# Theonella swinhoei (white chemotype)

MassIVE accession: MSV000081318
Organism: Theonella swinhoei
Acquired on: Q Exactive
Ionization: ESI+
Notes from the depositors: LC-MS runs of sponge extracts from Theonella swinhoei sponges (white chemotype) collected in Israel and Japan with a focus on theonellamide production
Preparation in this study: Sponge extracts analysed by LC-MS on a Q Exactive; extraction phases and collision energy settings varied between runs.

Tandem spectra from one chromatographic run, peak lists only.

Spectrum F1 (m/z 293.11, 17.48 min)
m/z	intensity
90.948	209
130.979	408
132.958	160
132.995	192
146.002	163
148.990	459
150.969	201
175.005	781
193.016	1000
253.880	191

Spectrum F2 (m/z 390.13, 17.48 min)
m/z	intensity
149.023	580
245.982	216
268.978	113
285.009	1000
286.010	338
287.007	270
299.061	120
355.070	863
356.070	414
357.068	307

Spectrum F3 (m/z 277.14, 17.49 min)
m/z	intensity
113.060	48
116.947	33
134.958	33
149.023	1000
158.974	44
158.994	144
176.985	76
177.005	302
216.919	49
277.141	95

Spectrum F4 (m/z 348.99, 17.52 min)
m/z	intensity
98.985	1000
113.060	245
174.992	185
176.989	316
185.063	228
245.982	496
249.078	158
263.042	209
263.992	356
291.125	152

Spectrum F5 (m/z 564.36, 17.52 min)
m/z	intensity
167.071	230
169.026	506
169.101	230
173.060	528
175.075	1000
177.112	526
197.096	224
285.112	360
547.325	359
562.344	372

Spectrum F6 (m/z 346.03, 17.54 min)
m/z	intensity
98.985	1000
113.060	46
133.086	100
174.992	373
176.989	149
245.982	158
251.000	54
252.997	55
263.992	106
305.852	63

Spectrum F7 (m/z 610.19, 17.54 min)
m/z	intensity
173.060	154
175.075	183
177.112	111
227.200	1000
239.095	285
285.009	366
299.061	305
355.070	696
356.070	230
418.995	122

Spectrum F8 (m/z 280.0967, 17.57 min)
m/z	intensity
57.071	47
90.948	56
118.943	562
136.953	327
149.023	262
160.989	510
161.992	33
177.005	40
179.000	1000
180.002	68

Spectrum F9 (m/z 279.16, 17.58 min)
m/z	intensity
118.943	158
136.953	85
149.023	192
160.989	493
177.005	50
179.000	1000
180.002	63

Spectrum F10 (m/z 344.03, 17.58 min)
m/z	intensity
98.985	1000
133.086	123
174.992	490
176.989	94
177.112	31
240.232	44
251.000	90
252.997	51

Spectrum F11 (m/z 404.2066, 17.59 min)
m/z	intensity
69.034	177
93.070	65
105.070	1000
106.074	89
111.044	61
119.049	82
121.065	532
122.068	53
129.055	84
147.065	57

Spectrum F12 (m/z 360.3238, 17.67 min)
m/z	intensity
57.071	819
71.086	503
81.070	490
86.097	563
89.060	703
153.091	602
191.143	646
218.995	1000
259.998	489
261.042	797

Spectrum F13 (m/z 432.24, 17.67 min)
m/z	intensity
120.089	203
129.055	111
133.086	722
135.081	1000
136.084	113
147.065	106
177.112	224
285.009	119
306.859	96
347.898	100

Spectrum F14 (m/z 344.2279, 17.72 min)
m/z	intensity
89.060	186
98.985	1000
114.092	36
116.995	31
133.086	71
174.992	153
176.989	31
240.232	53

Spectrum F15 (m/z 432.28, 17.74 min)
m/z	intensity
120.089	233
129.055	128
133.086	997
135.081	1000
136.084	127
177.112	290
233.047	119
285.009	156
306.859	149
347.898	124

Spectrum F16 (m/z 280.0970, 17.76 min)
m/z	intensity
57.071	32
90.948	55
118.943	585
136.953	347
149.023	169
160.989	534
161.992	34
177.005	42
179.000	1000
180.002	68

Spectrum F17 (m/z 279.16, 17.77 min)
m/z	intensity
118.943	162
136.953	93
149.023	250
160.989	502
177.005	49
179.000	1000
180.002	63
191.022	33

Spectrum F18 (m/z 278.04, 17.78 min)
m/z	intensity
118.943	142
136.953	92
149.023	275
158.995	38
160.990	554
165.007	30
177.005	66
179.000	1000
191.023	53

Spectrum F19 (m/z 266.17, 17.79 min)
m/z	intensity
84.960	672
90.948	241
100.991	248
146.996	326
165.007	1000
175.977	505
179.000	286
183.018	395
193.987	256
266.172	498

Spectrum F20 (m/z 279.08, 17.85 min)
m/z	intensity
118.943	152
136.953	103
149.023	262
160.990	477
165.007	100
177.005	54
179.000	1000
180.003	63
191.023	162
209.033	53

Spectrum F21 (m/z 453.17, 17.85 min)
m/z	intensity
171.138	246
199.169	175
253.141	320
268.941	272
320.830	267
365.007	243
427.059	1000
435.333	225
445.070	423
451.262	310

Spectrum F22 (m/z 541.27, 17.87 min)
m/z	intensity
173.060	40
175.076	30
199.169	36
227.201	1000
228.204	164
241.143	31
409.164	37
461.289	86
539.297	38

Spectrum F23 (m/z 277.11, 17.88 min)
m/z	intensity
100.991	132
146.996	157
149.023	1000
165.007	371
177.005	161
183.018	159
191.023	614
203.022	161
209.033	184
237.028	186

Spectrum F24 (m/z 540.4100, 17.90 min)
m/z	intensity
199.169	32
227.201	1000
228.204	172
299.062	36
300.062	33
301.059	51
461.288	100

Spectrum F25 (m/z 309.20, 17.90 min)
m/z	intensity
146.996	203
165.007	565
173.012	199
183.018	212
191.023	1000
209.033	313
221.033	211
237.028	481
250.178	251
309.201	196

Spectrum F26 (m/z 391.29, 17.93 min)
m/z	intensity
149.023	1000
245.982	241
263.993	165
285.009	258
286.010	443
287.007	426
356.070	458
357.068	476
358.068	150
389.250	154

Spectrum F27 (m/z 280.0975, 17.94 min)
m/z	intensity
100.991	180
118.943	521
136.953	407
146.996	154
149.023	389
160.990	479
165.007	311
179.000	1000
183.018	111
191.023	190

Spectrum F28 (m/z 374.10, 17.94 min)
m/z	intensity
245.069	189
263.080	124
285.009	560
286.010	1000
287.007	878
288.007	168
343.081	178
356.070	250
357.067	225
358.105	129

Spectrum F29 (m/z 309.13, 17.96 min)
m/z	intensity
100.991	151
165.007	482
173.012	163
183.018	203
191.023	1000
209.033	308
219.017	160
221.033	147
237.028	447
309.131	526

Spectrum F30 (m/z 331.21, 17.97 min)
m/z	intensity
98.985	1000
174.992	78
176.989	69
245.070	180
263.080	108
331.210	112

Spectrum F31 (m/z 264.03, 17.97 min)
m/z	intensity
84.960	748
146.996	418
165.007	569
174.034	380
174.991	513
175.977	1000
191.023	592
193.002	432
193.987	407
204.008	526

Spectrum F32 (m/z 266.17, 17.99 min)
m/z	intensity
84.960	347
100.991	271
146.996	384
165.007	1000
175.977	327
183.018	424
191.023	274
193.002	208
204.008	202
266.172	456

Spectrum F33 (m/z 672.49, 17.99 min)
m/z	intensity
197.118	57
227.201	1000
228.204	158
241.143	70
437.238	53
453.206	53
505.261	53
593.371	204
594.374	62
655.321	60

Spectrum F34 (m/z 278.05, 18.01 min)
m/z	intensity
118.943	129
136.953	100
146.996	68
149.023	355
160.989	475
165.007	160
179.000	1000
191.023	263
209.033	76
237.028	73

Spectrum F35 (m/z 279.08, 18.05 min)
m/z	intensity
118.943	146
136.953	107
146.996	67
149.023	395
160.990	473
165.007	142
179.000	1000
191.023	229
209.033	80
237.028	66

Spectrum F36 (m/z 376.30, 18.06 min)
m/z	intensity
203.023	163
227.201	137
245.070	1000
246.073	100
263.080	486
286.010	155
287.007	368
288.007	455
289.005	223
358.068	154

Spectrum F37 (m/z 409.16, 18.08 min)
m/z	intensity
139.050	26
236.878	41
245.069	37
253.140	25
254.888	53
261.945	23
263.081	30
339.220	43
407.226	41
409.164	1000

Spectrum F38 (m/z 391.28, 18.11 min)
m/z	intensity
149.023	1000
201.112	156
245.982	265
263.992	139
285.009	329
286.010	542
287.007	477
356.070	601
357.068	601
358.069	179

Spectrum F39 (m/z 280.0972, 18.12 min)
m/z	intensity
100.991	137
118.943	512
136.953	392
146.996	108
149.023	395
160.989	488
165.007	261
179.000	1000
183.018	92
191.023	148

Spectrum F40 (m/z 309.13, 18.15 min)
m/z	intensity
100.991	200
146.996	186
165.007	539
173.012	198
183.018	232
191.023	1000
209.033	327
219.017	189
237.028	491
309.131	674

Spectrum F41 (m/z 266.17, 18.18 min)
m/z	intensity
84.960	427
100.992	279
146.996	379
161.049	224
165.007	1000
175.977	176
183.018	380
191.023	205
239.044	244
266.172	510

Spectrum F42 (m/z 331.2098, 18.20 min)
m/z	intensity
84.960	47
98.985	1000
185.012	37
186.989	43
203.023	130
221.033	63
245.070	230
263.080	138
329.157	51
331.209	766

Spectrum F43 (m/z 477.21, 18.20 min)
m/z	intensity
133.086	181
135.003	54
177.112	48
245.070	44
253.141	62
365.103	66
386.007	60
404.017	44
475.321	147
477.208	1000

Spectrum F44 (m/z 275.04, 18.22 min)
m/z	intensity
84.960	82
165.007	112
185.012	126
186.007	168
191.023	100
203.023	425
204.017	134
221.033	205
231.054	132
273.167	1000

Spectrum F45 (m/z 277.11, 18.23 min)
m/z	intensity
100.991	216
146.996	276
149.023	348
165.007	574
173.012	240
183.018	213
191.023	1000
203.023	161
209.033	316
237.028	291

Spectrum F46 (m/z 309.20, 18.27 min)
m/z	intensity
100.991	175
146.996	250
165.007	415
173.012	247
183.018	132
191.023	1000
209.033	333
219.018	176
221.033	129
237.028	465

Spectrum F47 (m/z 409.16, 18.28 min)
m/z	intensity
139.050	823
236.877	814
245.069	819
254.888	1000
261.943	440
263.081	549
268.940	653
339.220	691
389.243	671
407.250	614

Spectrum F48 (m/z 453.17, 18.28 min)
m/z	intensity
133.086	214
171.138	200
268.941	235
320.830	219
346.996	281
365.007	472
427.059	1000
435.333	199
445.069	437
451.244	436

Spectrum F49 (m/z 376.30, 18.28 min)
m/z	intensity
203.023	186
227.201	157
245.070	1000
263.080	614
286.010	108
287.007	258
288.007	332
289.004	153
374.131	136
374.303	352

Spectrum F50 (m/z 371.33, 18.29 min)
m/z	intensity
268.263	120
268.978	127
285.009	1000
286.010	270
287.007	176
299.061	83
343.081	44
355.070	198
356.070	74
357.068	56

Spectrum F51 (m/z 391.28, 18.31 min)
m/z	intensity
149.023	1000
223.063	154
225.042	161
245.982	219
285.009	259
286.010	433
287.007	439
299.060	154
356.070	470
357.067	491

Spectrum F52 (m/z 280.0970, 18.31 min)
m/z	intensity
57.071	69
90.948	72
118.943	487
136.953	374
149.023	414
160.989	470
165.007	128
179.000	1000
180.003	70
191.023	75

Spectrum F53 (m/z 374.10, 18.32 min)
m/z	intensity
269.978	129
270.975	101
285.009	571
286.010	1000
287.007	870
288.007	201
300.062	101
343.081	97
356.070	249
357.068	221

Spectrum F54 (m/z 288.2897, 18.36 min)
m/z	intensity
57.071	120
69.071	77
71.086	95
88.076	152
106.087	365
111.117	62
113.060	77
119.086	53
188.925	55
288.289	1000

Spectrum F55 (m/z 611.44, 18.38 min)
m/z	intensity
173.060	133
227.200	1000
228.204	164
239.095	206
285.009	287
299.061	214
355.070	490
356.070	182
357.067	110
578.294	177

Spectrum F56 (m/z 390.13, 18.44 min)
m/z	intensity
149.023	858
245.982	236
263.993	138
268.978	126
285.009	1000
286.010	325
287.007	259
355.070	838
356.070	423
357.068	332

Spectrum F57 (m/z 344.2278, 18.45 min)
m/z	intensity
89.060	177
98.985	1000
114.092	47
116.995	31
133.086	70
174.992	156
240.232	141

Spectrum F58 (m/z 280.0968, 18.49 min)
m/z	intensity
57.071	55
72.938	35
90.948	64
118.943	518
136.953	385
149.023	319
160.990	509
177.005	39
179.000	1000
180.003	70

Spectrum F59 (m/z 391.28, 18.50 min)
m/z	intensity
149.023	1000
223.063	103
245.982	245
263.992	151
285.009	174
286.010	305
287.007	282
299.061	108
356.070	341
357.068	339

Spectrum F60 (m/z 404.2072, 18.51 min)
m/z	intensity
69.034	165
93.070	64
105.070	1000
106.074	94
111.044	55
119.049	81
121.065	531
129.055	86
147.065	52
373.091	52

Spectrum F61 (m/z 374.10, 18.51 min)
m/z	intensity
269.978	138
270.975	108
285.009	584
286.010	1000
287.007	955
288.007	207
300.062	106
301.059	77
356.070	260
357.067	265

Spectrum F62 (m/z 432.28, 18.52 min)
m/z	intensity
120.089	251
129.055	113
133.086	603
135.081	1000
136.084	107
177.112	148
285.009	111
311.294	238
315.161	114
329.177	120

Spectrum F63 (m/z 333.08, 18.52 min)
m/z	intensity
98.985	1000
100.989	34
174.992	56
176.989	104
220.995	43
245.069	159
263.044	41
263.081	95
313.205	36

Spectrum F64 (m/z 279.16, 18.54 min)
m/z	intensity
118.943	150
136.953	113
149.023	167
160.989	564
161.992	35
177.005	47
179.000	1000
180.002	63

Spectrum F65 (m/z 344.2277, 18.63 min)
m/z	intensity
89.060	140
98.985	1000
133.086	57
174.992	145
240.232	30
311.196	42

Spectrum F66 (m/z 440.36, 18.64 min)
m/z	intensity
133.086	214
173.060	32
177.112	69
188.022	41
227.201	1000
228.204	219
339.090	35
340.821	59
399.876	42
410.275	76

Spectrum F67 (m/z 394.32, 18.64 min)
m/z	intensity
113.060	43
133.086	144
149.023	156
150.027	80
209.892	38
227.201	1000
228.204	159
263.042	57
291.125	54
355.193	49

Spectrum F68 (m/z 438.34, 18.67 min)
m/z	intensity
133.086	148
177.112	44
227.201	1000
228.204	178
409.275	143
410.273	110

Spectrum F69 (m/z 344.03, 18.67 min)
m/z	intensity
98.985	1000
133.086	156
174.992	481
176.989	100
177.112	37
240.232	90
251.000	78
252.997	46
311.196	98

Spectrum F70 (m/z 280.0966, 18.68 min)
m/z	intensity
57.071	43
90.948	59
118.943	637
136.953	331
149.023	213
160.990	636
161.992	39
177.005	39
179.000	1000
180.003	72

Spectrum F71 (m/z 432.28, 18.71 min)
m/z	intensity
120.089	249
129.055	117
133.086	483
135.081	1000
136.084	107
177.112	151
285.009	106
311.293	101
329.177	114
333.172	132

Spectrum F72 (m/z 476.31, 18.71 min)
m/z	intensity
133.086	1000
135.081	171
171.102	281
177.112	296
225.043	185
239.094	194
295.172	173
299.061	213
315.161	259
357.208	259

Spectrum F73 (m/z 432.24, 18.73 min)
m/z	intensity
120.089	227
129.055	122
133.086	449
135.081	1000
136.084	108
147.065	97
177.112	115
285.010	112
311.294	142
333.172	108

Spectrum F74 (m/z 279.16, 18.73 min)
m/z	intensity
118.943	168
136.953	87
149.023	152
160.989	519
161.992	30
177.005	49
179.000	1000
180.002	65

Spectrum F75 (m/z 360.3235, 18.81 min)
m/z	intensity
57.071	1000
85.029	767
151.075	716
173.060	668
179.107	682
191.143	962
218.995	836
261.042	805
343.173	958
358.195	895

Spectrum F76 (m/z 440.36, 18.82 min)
m/z	intensity
133.086	276
177.112	76
227.201	1000
228.204	212
253.141	58
340.821	75
399.876	56
410.273	96
438.197	159
438.241	66

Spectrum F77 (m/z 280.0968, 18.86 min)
m/z	intensity
57.071	53
72.938	36
90.948	60
118.943	559
136.953	348
149.023	282
160.989	503
177.005	38
179.000	1000
180.003	78

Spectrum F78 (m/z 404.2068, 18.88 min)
m/z	intensity
69.034	162
93.070	68
105.070	1000
106.074	89
111.044	57
119.049	72
121.065	531
122.068	52
129.055	82
147.065	55

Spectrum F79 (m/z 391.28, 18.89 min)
m/z	intensity
149.023	1000
218.995	105
245.982	295
263.992	196
285.010	203
286.010	312
287.007	310
356.070	350
357.068	377
358.068	107

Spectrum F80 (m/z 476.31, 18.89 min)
m/z	intensity
133.086	1000
135.081	198
171.102	276
177.112	283
225.043	155
239.094	193
253.141	206
295.172	204
299.061	192
315.161	341

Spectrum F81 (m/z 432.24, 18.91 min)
m/z	intensity
120.089	233
129.055	119
133.086	469
135.080	1000
136.084	99
147.065	108
177.112	123
311.294	181
315.161	107
329.178	95

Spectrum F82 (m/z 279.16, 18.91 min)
m/z	intensity
118.943	150
136.953	97
149.023	254
160.989	476
177.005	49
179.000	1000
180.002	64

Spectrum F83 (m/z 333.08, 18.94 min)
m/z	intensity
98.985	1000
174.992	55
176.989	104
203.022	36
220.995	43
245.069	187
263.042	40
263.080	134
313.204	37
331.212	33

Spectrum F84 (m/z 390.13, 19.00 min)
m/z	intensity
149.023	1000
245.982	337
263.992	188
285.010	909
286.010	312
287.007	227
299.061	168
355.070	762
356.070	400
357.068	288

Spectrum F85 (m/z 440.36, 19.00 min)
m/z	intensity
133.086	292
177.112	75
227.201	1000
228.204	209
340.820	155
358.831	76
399.875	113
410.273	96
438.189	166
438.240	53

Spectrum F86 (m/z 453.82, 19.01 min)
m/z	intensity
133.086	328
171.138	1000
173.060	239
199.169	664
272.258	174
316.284	319
355.193	311
360.310	313
404.336	228
427.060	271

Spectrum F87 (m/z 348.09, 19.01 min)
m/z	intensity
98.985	1000
113.060	104
174.992	266
176.989	228
185.063	161
245.982	214
252.997	67
263.992	145
291.125	69
305.852	87

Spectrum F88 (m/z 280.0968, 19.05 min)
m/z	intensity
57.071	45
90.948	60
118.943	589
136.953	337
149.023	252
160.989	537
161.992	36
177.005	38
179.000	1000
180.003	73

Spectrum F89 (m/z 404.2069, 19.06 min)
m/z	intensity
69.034	156
93.070	67
105.070	1000
106.074	90
111.044	57
119.049	99
121.065	517
122.068	48
129.055	83
147.065	54

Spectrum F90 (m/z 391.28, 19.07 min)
m/z	intensity
149.023	1000
218.995	129
245.982	391
261.042	127
263.992	218
285.010	148
286.010	215
287.007	217
356.070	234
357.068	245

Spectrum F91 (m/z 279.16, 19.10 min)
m/z	intensity
118.943	177
136.953	88
149.023	121
160.989	546
161.992	32
177.005	46
179.000	1000
180.002	58

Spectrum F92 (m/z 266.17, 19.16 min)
m/z	intensity
84.960	603
100.991	312
146.996	424
165.007	1000
175.977	463
179.000	309
183.018	413
191.023	243
193.987	199
266.172	648

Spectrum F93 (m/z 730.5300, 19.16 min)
m/z	intensity
430.353	78
448.362	137
492.389	201
536.416	209
580.442	184
624.468	152
668.494	131
712.520	335
713.524	141
730.531	1000

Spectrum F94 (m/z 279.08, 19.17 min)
m/z	intensity
118.943	171
136.953	98
146.996	82
149.023	270
160.990	487
165.007	152
179.000	1000
191.023	242
209.033	81
237.028	66

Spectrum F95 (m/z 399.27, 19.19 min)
m/z	intensity
253.141	79
291.163	69
291.955	66
293.178	86
296.295	185
299.189	64
309.173	86
311.189	125
313.205	200
399.271	1000

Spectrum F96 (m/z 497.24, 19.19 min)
m/z	intensity
199.169	19
253.141	22
266.173	47
346.997	22
365.007	32
386.988	20
409.170	20
427.059	63
495.286	104
497.235	1000

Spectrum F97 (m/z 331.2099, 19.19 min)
m/z	intensity
84.960	37
91.055	87
98.985	1000
119.086	42
203.022	98
221.033	49
240.268	61
245.069	172
263.080	121
331.209	573

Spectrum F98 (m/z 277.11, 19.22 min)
m/z	intensity
100.991	266
146.996	331
149.023	482
165.007	643
173.012	233
183.018	209
191.023	1000
203.023	260
209.033	273
237.028	273

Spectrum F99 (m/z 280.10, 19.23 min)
m/z	intensity
100.991	283
146.996	394
149.023	264
160.990	402
165.007	663
173.012	258
179.000	804
191.023	1000
209.033	297
237.028	254

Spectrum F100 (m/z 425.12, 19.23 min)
m/z	intensity
215.089	143
248.937	159
253.141	217
292.986	137
346.996	160
365.007	258
395.074	626
396.078	142
410.097	146
423.200	1000

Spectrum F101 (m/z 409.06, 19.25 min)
m/z	intensity
135.003	258
139.050	289
245.069	385
263.081	240
292.985	413
309.131	296
339.220	213
346.996	232
365.006	347
407.228	1000

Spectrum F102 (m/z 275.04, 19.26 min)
m/z	intensity
165.007	60
185.012	66
186.007	77
191.023	71
203.023	247
204.017	56
221.033	116
231.054	80
237.028	53
273.167	1000

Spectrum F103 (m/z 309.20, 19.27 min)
m/z	intensity
100.991	188
146.996	284
165.007	441
173.012	273
191.023	1000
209.033	286
219.018	174
221.033	145
237.028	425
250.177	175

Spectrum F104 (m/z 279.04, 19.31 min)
m/z	intensity
100.991	247
146.996	332
149.023	257
160.990	233
165.007	605
173.012	246
179.000	449
191.023	1000
209.033	283
237.028	256

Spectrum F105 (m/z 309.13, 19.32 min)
m/z	intensity
100.991	186
146.996	259
165.007	438
173.012	264
191.023	1000
209.033	284
219.018	183
221.033	152
237.028	457
309.131	403

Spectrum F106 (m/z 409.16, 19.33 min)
m/z	intensity
135.003	287
139.050	383
245.070	698
263.080	441
292.986	563
336.961	284
339.220	370
346.996	312
365.007	477
407.227	1000

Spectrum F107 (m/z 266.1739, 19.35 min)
m/z	intensity
56.966	194
84.960	290
100.991	477
128.986	157
146.996	472
165.007	1000
174.991	175
183.018	359
191.023	212
266.172	175

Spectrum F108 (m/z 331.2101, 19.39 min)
m/z	intensity
84.081	39
91.055	46
98.985	1000
168.978	58
186.989	65
203.023	112
221.033	55
245.070	180
263.080	104
331.209	439

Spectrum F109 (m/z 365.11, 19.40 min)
m/z	intensity
135.003	314
185.042	282
203.023	334
203.052	555
253.141	402
274.975	268
292.986	600
310.996	211
346.996	245
365.106	1000

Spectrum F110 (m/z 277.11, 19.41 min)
m/z	intensity
100.991	214
146.996	295
149.023	284
165.007	609
173.012	236
183.018	204
191.023	1000
203.023	235
209.033	289
237.028	297

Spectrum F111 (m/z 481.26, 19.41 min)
m/z	intensity
133.086	23
135.003	29
227.201	64
253.141	328
318.060	34
346.997	28
401.294	39
479.219	43
479.287	34
481.263	1000

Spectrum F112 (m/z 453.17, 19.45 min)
m/z	intensity
253.141	165
292.987	269
346.996	526
365.007	1000
383.017	297
427.059	326
435.332	181
445.070	198
451.211	152
451.262	444

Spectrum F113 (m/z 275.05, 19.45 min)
m/z	intensity
165.007	97
185.012	107
186.007	131
191.023	104
203.023	370
204.017	103
219.991	76
221.033	179
231.054	106
273.167	1000

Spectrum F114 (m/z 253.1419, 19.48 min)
m/z	intensity
100.991	526
128.986	252
146.996	749
151.977	301
165.007	1000
173.012	297
183.018	287
191.023	997
209.033	338
253.141	739

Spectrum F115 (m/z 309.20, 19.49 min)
m/z	intensity
100.991	161
146.996	225
149.023	133
165.007	405
173.012	238
183.018	149
191.023	1000
209.033	332
219.017	171
237.028	472

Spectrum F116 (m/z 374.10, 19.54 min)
m/z	intensity
245.069	172
269.978	139
285.009	598
286.010	1000
287.007	851
288.007	154
313.205	132
343.081	246
356.070	209
357.068	249

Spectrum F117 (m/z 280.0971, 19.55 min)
m/z	intensity
100.991	261
118.943	484
136.953	418
146.996	215
149.023	444
160.990	490
165.007	514
179.000	1000
183.018	184
191.023	289

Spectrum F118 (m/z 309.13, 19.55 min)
m/z	intensity
146.996	182
165.007	509
173.012	203
183.018	177
191.023	1000
209.033	266
219.018	176
221.033	196
237.028	423
309.131	739
